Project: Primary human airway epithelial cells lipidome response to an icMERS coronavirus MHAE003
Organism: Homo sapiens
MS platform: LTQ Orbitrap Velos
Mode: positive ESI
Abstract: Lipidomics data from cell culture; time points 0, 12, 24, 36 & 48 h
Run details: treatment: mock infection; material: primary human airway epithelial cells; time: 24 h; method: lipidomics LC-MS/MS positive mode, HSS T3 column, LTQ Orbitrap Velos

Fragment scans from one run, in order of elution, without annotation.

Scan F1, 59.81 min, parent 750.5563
S [over 50%]: m/z 663.750 609.866
M [10 to 50%]: m/z 609.232 607.874 707.692 607.216 675.956
W [up to 10%]: m/z 605.804 732.957 439.782 708.481 663.140 364.724 521.834 393.774 233.099 563.697 610.548 705.897 478.765

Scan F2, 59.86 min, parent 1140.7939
S [over 50%]: m/z 654.836
M [10 to 50%]: m/z 1123.416 1060.542 661.740 817.020 888.900 655.578
W [up to 10%]: m/z 785.893 241.737 880.302 693.928 616.821 1036.331 637.168 641.609 295.042 595.580 542.540 421.672 1001.285 552.808 780.694 978.863 582.843 1137.322 420.684 1055.524

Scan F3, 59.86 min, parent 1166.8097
S [over 50%]: m/z 1005.228 681.287
M [10 to 50%]: m/z 623.026 1091.128 756.818 604.985 1149.911 796.914 784.818 1158.829 990.321 593.266 561.556 312.021 1068.078 797.813 806.997 588.032 947.004 662.278 1123.049 1126.174 1107.754 1149.111
W [up to 10%]: m/z 511.930 1052.258 582.700 747.035

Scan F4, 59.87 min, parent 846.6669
S [over 50%]: m/z 661.865
M [10 to 50%]: m/z 789.024 660.922
W [up to 10%]: m/z 659.852 829.044

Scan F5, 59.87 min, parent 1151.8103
S [over 50%]: m/z 666.013
M [10 to 50%]: m/z 1039.273 1134.081 1040.134 1013.330 665.192 990.174 1092.447 539.521 1008.177 648.824 663.872 1078.040
W [up to 10%]: m/z 828.023 987.201 591.515 998.432 600.788 309.238 1047.993 521.701 1009.994 647.706 538.834 826.984 661.967 686.937 945.372

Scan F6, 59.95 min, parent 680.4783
S [over 50%]: m/z 662.917
M [10 to 50%]: m/z 663.756
W [up to 10%]: m/z 662.110 644.966

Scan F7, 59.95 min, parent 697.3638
S [over 50%]: m/z 680.396
M [10 to 50%]: m/z 340.124 566.746 678.980

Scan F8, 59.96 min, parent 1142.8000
S [over 50%]: m/z 656.969
M [10 to 50%]: m/z 981.045 638.893 1125.345 773.977 1061.679 919.035 819.047 773.115 640.790 658.608 817.168 969.248 1031.425 901.227 536.599 542.594 1020.214 690.974 312.383 1124.052
W [up to 10%]: m/z 783.026 896.531 541.517 655.127 515.418 538.707 1085.604

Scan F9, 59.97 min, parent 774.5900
S [over 50%]: m/z 633.779
M [10 to 50%]: m/z 184.114 632.788
W [up to 10%]: m/z 631.784 185.038

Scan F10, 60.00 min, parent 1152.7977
S [over 50%]: m/z 667.911 1124.826 522.864 424.447 1012.277 525.712 1017.276 1062.009 1146.923 1112.263 578.464 1136.427 992.064 877.030 666.995
M [10 to 50%]: m/z 794.144 548.614 613.708 778.876 583.745 813.757 777.801 1073.168 801.932 549.464 569.535 593.331 901.132

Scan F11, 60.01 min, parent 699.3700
S [over 50%]: m/z 682.588 681.808
M [10 to 50%]: m/z 342.268 340.249 680.722 341.247
W [up to 10%]: m/z 625.853

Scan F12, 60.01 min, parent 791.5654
S [over 50%]: m/z 184.073
M [10 to 50%]: m/z 185.077 186.077
W [up to 10%]: m/z 125.000
